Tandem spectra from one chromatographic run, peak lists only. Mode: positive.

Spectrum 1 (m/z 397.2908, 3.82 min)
88.1187 13 / 102.0609 3 / 149.0227 25 / 150.0250 12 /
155.0296 17 / 161.1286 9 / 173.0385 7 / 216.9504 3 /
249.0721 8 / 256.9717 8 / 274.9800 3 / 285.1653 20 /
285.1891 12 / 380.2148 10 / 397.2902 100

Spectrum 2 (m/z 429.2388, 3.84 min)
206.8992 6 / 325.0051 7 / 341.0247 11 / 429.2364 100

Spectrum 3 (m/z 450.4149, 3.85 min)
59.0635 100 / 60.0655 19 / 89.0590 7 / 133.0836 8 /
151.0956 25 / 159.0768 6 / 161.1304 6 / 267.0002 8 /
289.2493 6 / 341.0561 50 / 347.3171 58 / 415.2587 20 /
415.3558 31 / 432.3857 5 / 433.3305 7 / 433.3678 31 /
433.3958 10 / 450.4084 49

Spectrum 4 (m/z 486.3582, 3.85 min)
88.1153 40 / 129.0539 4 / 145.1381 31 / 149.0191 4 /
172.9772 5 / 341.2385 7 / 486.3580 100

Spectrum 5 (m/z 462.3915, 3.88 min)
131.0850 4 / 135.0780 6 / 137.0603 10 / 151.0755 5 /
165.0909 24 / 167.0679 10 / 195.1178 7 / 237.1630 13 /
341.0128 9 / 357.9714 4 / 403.3547 100 / 417.3692 9 /
427.3554 21 / 444.3766 16 / 444.4063 6 / 445.1160 19 /
445.3639 46 / 462.3915 56

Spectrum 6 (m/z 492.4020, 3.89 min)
60.0829 4 / 102.1284 100 / 251.0471 6 / 307.1088 17 /
363.1708 37 / 363.1925 6 / 419.2238 18 / 419.2417 6 /
447.3535 2 / 475.2931 41 / 492.4001 27

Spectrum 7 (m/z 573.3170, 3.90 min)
119.0853 19 / 133.0646 3 / 133.0998 11 / 159.1107 4 /
161.1313 48 / 175.1123 5 / 263.1295 7 / 277.1947 2 /
293.2105 2 / 305.1662 3 / 307.1120 10 / 321.2502 3 /
392.8769 4 / 397.1901 7 / 411.1663 5 / 411.1863 3 /
453.2234 3 / 573.3163 100

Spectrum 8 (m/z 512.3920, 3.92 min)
317.3209 13 / 323.3300 9 / 333.3185 12 / 335.3326 11 /
361.3448 14 / 363.3221 10 / 379.3538 52 / 381.3318 9 /
389.3380 10 / 407.3517 16 / 417.3371 13 / 421.3643 100 /
431.3515 14 / 449.3572 36 / 467.3759 39 / 477.3553 45 /
495.3643 52 / 512.3959 99

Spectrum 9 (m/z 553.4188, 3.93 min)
59.0635 18 / 121.1008 5 / 237.2181 5 / 245.2321 7 /
255.2368 9 / 356.0590 4 / 433.2540 4 / 473.3476 4 /
489.4672 15 / 493.2602 3 / 493.3470 9 / 499.4529 5 /
511.3549 5 / 517.4554 24 / 535.2793 5 / 535.3267 4 /
535.4719 17 / 553.4188 100

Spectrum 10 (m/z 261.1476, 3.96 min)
71.9483 5 / 98.9750 100 / 99.9746 13 / 99.9833 14 /
116.9871 6 / 140.0004 5 / 140.9778 5 / 141.0078 13 /
141.0380 10 / 158.9968 27 / 159.0297 12 / 159.0374 8 /
159.9987 15 / 160.0366 6 / 176.9992 13 / 178.0513 5 /
200.0234 6 / 201.0297 8

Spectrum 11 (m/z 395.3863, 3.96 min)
69.0723 4 / 71.0854 4 / 150.0288 2 / 163.1470 6 /
195.1187 7 / 247.0302 8 / 247.2365 4 / 256.9613 4 /
263.2525 10 / 335.3116 100 / 377.3401 2 / 377.3577 12

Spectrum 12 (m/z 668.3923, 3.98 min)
119.0869 40 / 135.0795 4 / 220.1225 14 / 237.1630 100 /
279.1236 9 / 295.1160 19 / 297.1286 9 / 413.1953 46 /
415.1979 19 / 415.2086 48 / 415.2195 7 / 651.3683 51 /
668.3917 71

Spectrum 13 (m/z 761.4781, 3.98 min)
163.1125 9 / 184.0702 8 / 217.1585 9 / 219.1747 48 /
508.2810 28 / 632.3268 25 / 639.4064 8 / 657.3896 6 /
657.4178 6 / 688.3902 22 / 699.3887 8 / 701.1459 7 /
701.2921 12 / 701.4008 17 / 726.4307 13 / 726.4773 10 /
743.5475 15 / 761.4761 100

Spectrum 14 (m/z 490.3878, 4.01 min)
55.0544 2 / 83.0871 7 / 100.1116 100 / 113.0613 3 /
166.0479 6 / 318.1134 14 / 370.1940 6 / 371.2399 22 /
430.3267 33 / 455.3784 3 / 473.3392 11 / 490.3880 72

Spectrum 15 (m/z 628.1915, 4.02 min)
73.0484 3 / 207.0321 6 / 223.0624 23 / 241.0730 3 /
266.9982 14 / 281.0507 21 / 285.0092 5 / 297.0821 9 /
299.0656 6 / 341.0166 19 / 355.0700 92 / 359.0248 4 /
371.0998 100 / 429.0855 16 / 445.1179 26 / 593.1575 7 /
611.1787 3 / 628.1927 47

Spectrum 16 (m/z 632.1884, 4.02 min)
224.0618 15 / 225.0643 17 / 226.0596 21 / 269.0014 20 /
283.0430 17 / 299.0774 25 / 343.0145 19 / 357.0663 69 /
358.0616 38 / 359.0718 27 / 361.0297 20 / 373.0917 75 /
374.1077 41 / 375.0925 37 / 447.1177 39 / 448.1237 15 /
597.1477 25 / 632.1794 100

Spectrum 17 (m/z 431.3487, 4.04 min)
57.0753 5 / 133.1118 11 / 151.0697 6 / 156.1341 4 /
167.0712 24 / 174.1517 7 / 175.1550 11 / 179.0707 3 /
181.0877 3 / 193.0797 3 / 202.1007 2 / 203.1057 5 /
207.0980 6 / 297.2731 25 / 298.2798 51 / 298.3002 15 /
431.3488 100

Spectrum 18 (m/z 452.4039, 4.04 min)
89.0603 2 / 149.0224 8 / 149.0296 3 / 174.1502 9 /
239.1460 26 / 271.9329 7 / 279.2320 4 / 291.2302 11 /
417.3678 100 / 434.3611 14 / 435.3771 63 / 452.4003 26

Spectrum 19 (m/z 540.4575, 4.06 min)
88.0781 4 / 102.1281 78 / 133.0885 5 / 165.1029 10 /
223.0817 6 / 225.0463 5 / 225.0620 15 / 281.0481 29 /
283.0431 4 / 301.0553 4 / 327.2003 10 / 505.0992 5 /
505.4284 8 / 505.4608 5 / 522.4144 10 / 523.3632 5 /
523.3987 10 / 540.4517 100

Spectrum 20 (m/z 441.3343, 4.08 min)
89.0599 7 / 172.9396 17 / 180.9816 6 / 214.9483 29 /
256.9594 13 / 260.9246 9 / 278.9624 19 / 292.9371 10 /
303.2845 12 / 304.2899 22 / 304.3127 6 / 318.9325 8 /
383.3006 7 / 383.3183 9 / 406.3214 7 / 406.3797 12 /
424.3414 10 / 441.3321 100

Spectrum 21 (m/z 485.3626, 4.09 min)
172.9464 9 / 172.9847 9 / 190.9824 4 / 214.9894 12 /
215.0243 10 / 233.0335 3 / 258.9791 8 / 277.0223 11 /
302.9680 15 / 321.0124 12 / 356.2035 7 / 381.0341 4 /
383.0672 4 / 383.2772 8 / 399.0035 6 / 412.2674 27 /
425.3604 22 / 485.3600 100

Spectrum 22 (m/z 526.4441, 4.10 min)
88.1135 100 / 89.0623 8 / 133.0859 17 / 136.0611 18 /
177.1152 12 / 184.0689 3 / 185.0790 6 / 326.9710 12 /
327.2023 77 / 383.1445 4 / 411.3209 7 / 413.2739 9 /
449.3053 10 / 485.3955 25 / 491.3651 5 / 491.4499 28 /
509.4102 24 / 524.7371 10

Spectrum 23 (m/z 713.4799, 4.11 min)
163.1140 18 / 219.1714 32 / 299.1223 24 / 472.2119 23 /
528.2651 28 / 528.2789 24 / 564.4014 11 / 584.3251 9 /
625.3174 7 / 640.3923 9 / 641.4410 5 / 653.3719 15 /
654.4348 5 / 654.4619 9 / 669.3469 14 / 678.4778 61 /
696.5390 6 / 713.4814 100

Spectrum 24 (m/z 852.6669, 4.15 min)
151.0753 3 / 165.0916 2 / 166.0870 2 / 413.2595 4 /
415.3589 2 / 417.3705 4 / 427.3589 7 / 444.3809 74 /
461.3579 4 / 462.3916 100 / 852.6681 20

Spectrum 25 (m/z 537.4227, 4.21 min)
59.0628 20 / 281.0450 6 / 300.0616 8 / 327.9597 9 /
337.2037 35 / 355.2090 8 / 417.1548 14 / 417.2888 8 /
429.3604 9 / 435.1747 6 / 446.3945 9 / 477.1775 12 /
477.3206 75 / 495.1476 6 / 495.3487 25 / 520.3744 6 /
535.7270 6 / 537.4280 100

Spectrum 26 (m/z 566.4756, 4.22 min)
88.1133 9 / 161.1321 3 / 219.1699 3 / 369.3499 100 /
477.3317 6 / 495.3581 3 / 549.3741 5

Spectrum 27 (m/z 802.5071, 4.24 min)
59.0624 46 / 64.0655 9 / 184.0726 100 / 219.1762 15 /
237.1469 9 / 391.2894 11 / 393.2852 23 / 412.2539 52 /
617.5035 55 / 638.3802 22 / 680.4089 15 / 696.3962 8 /
700.3870 8 / 742.2846 16 / 742.3769 78 / 742.4153 16 /
784.5590 32

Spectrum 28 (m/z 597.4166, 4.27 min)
317.1794 3 / 319.1893 3 / 337.2079 5 / 413.2614 2 /
471.3015 2 / 477.3351 2 / 526.4670 2 / 543.4732 4 /
544.4912 13 / 561.4432 1 / 561.4837 7 / 562.4839 20 /
562.5156 2 / 579.4931 5 / 580.4816 1 / 580.5000 7 /
580.5214 3 / 597.4161 100

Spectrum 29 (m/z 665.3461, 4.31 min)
119.0860 25 / 133.0650 24 / 235.1463 12 / 237.1619 38 /
251.1445 4 / 263.1378 4 / 279.1207 13 / 307.1129 7 /
395.1836 4 / 411.1627 4 / 411.1802 13 / 429.1890 16 /
441.1789 6 / 441.2011 5 / 545.2531 8 / 603.4322 4 /
605.4041 8 / 665.3456 100

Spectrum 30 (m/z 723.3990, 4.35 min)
59.0630 13 / 115.1119 1 / 173.1555 7 / 184.0718 1 /
219.1672 1 / 231.1919 5 / 232.2025 1 / 291.2315 1 /
299.2314 1 / 481.3814 1 / 621.4003 3 / 663.3405 1 /
663.3660 1 / 714.5462 7 / 723.3946 100

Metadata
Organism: Homo sapiens
Clinical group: control
Material: plasma
Data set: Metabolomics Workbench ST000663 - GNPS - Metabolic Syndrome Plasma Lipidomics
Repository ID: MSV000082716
